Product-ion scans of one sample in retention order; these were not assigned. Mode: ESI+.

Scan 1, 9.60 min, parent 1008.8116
mass/charge Rel. Int.
-----------------------
158.9679    23
226.9520    100
294.9389    27
362.9263    60
430.9158    59
499.9070    37
566.8910    41
634.8740    29
770.8594    52
838.8354    43

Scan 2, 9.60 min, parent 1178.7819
mass/charge Rel. Int.
-----------------------
226.9533    100
362.9207    27
430.9131    22
498.9128    24
566.8881    27
702.8625    35
770.8487    35
838.8311    47
906.8221    60
1042.8110   28

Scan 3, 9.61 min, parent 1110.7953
mass/charge Rel. Int.
-----------------------
226.9511    100
362.9262    43
430.9139    78
498.9025    76
566.8890    80
634.8797    45
702.8635    66
770.8508    52
838.8422    53
974.8263    42

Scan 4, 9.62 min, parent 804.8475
mass/charge Rel. Int.
-----------------------
158.9641    27
226.9527    100
294.9414    32
362.9291    61
430.9157    56
498.9000    34
499.9066    13
566.8912    30
634.8759    15
770.8541    16

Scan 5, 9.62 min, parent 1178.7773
mass/charge Rel. Int.
-----------------------
226.9515    100
362.9247    34
430.9128    36
566.8882    28
634.8818    25
702.8685    32
770.8510    29
838.8408    30
906.8311    29
1042.8083   26

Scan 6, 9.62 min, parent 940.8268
mass/charge Rel. Int.
-----------------------
158.9659    21
226.9529    100
362.9254    47
430.9163    47
498.9011    26
566.8955    22
634.8790    21
702.8649    15
838.8399    13
906.8289    15

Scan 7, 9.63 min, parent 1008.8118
mass/charge Rel. Int.
-----------------------
158.9640    29
226.9520    100
362.9268    52
430.9134    58
498.9049    33
702.8666    22
838.8456    17
906.8242    17
907.3369    14
907.8352    16

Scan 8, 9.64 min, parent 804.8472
mass/charge Rel. Int.
-----------------------
158.9650    22
226.9521    100
294.9402    9
362.9261    63
430.9137    48
498.9049    21
566.8904    22
634.8739    10
702.8669    11
770.8588    12

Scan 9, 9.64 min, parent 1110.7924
mass/charge Rel. Int.
-----------------------
226.9511    100
362.9258    24
430.9144    54
498.9019    27
566.8890    32
634.8843    24
702.8668    27
770.8572    25
838.8427    34
974.8135    16

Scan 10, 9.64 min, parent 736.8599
mass/charge Rel. Int.
-----------------------
158.9639    26
226.9521    100
265.9572    6
294.9338    6
362.9283    39
430.9166    34
498.9008    12
566.8879    17
634.8760    10
702.8647    11

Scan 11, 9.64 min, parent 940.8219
mass/charge Rel. Int.
-----------------------
158.9648    32
226.9535    100
294.9355    15
362.9258    41
430.9139    51
432.9189    12
498.9023    16
566.8859    13
634.8751    17
838.8239    14

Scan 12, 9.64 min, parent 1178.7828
mass/charge Rel. Int.
-----------------------
226.9528    100
362.9276    49
430.9133    67
498.9028    28
566.8927    52
634.8838    27
702.8659    46
770.8478    33
838.8421    22
1042.8054   36

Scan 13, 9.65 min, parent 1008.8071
mass/charge Rel. Int.
-----------------------
158.9635    16
226.9511    100
362.9239    20
430.9139    40
498.9043    17
566.8880    13
702.8588    11
741.8624    9
838.8354    14
906.8253    12

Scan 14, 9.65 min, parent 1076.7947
mass/charge Rel. Int.
-----------------------
158.9667    27
226.9531    97
294.9399    21
362.9247    21
430.9149    100
498.8998    27
702.8584    20
770.8378    37
906.8200    24
974.8045    32

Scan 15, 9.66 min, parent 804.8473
mass/charge Rel. Int.
-----------------------
158.9635    18
226.9501    100
228.9532    12
265.9674    13
294.9395    18
430.9065    30
431.9110    18
498.9015    21
634.8611    12
802.5991    17

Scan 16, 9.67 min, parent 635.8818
mass/charge Rel. Int.
-----------------------
90.9729     13
109.0965    8
124.9403    7
158.9640    17
226.9514    100
228.9547    11
294.9477    13
306.8943    6
366.8905    7
430.9237    7

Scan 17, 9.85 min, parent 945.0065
mass/charge Rel. Int.
-----------------------
131.0853    62
144.9032    62
249.1569    65
292.1731    82
396.7111    69
438.9551    63
443.0852    60
520.3213    100
612.6357    64
676.3979    88

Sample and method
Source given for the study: Homo sapiens
Acquired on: maXis
Preparation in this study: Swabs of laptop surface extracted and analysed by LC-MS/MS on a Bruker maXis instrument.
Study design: Swab samples were collected from a laptop surface and analysed by LC-MS/MS to profile surface chemistry.
Setting: laptop surface
Material: laptop surface swab
Project: laptop v3
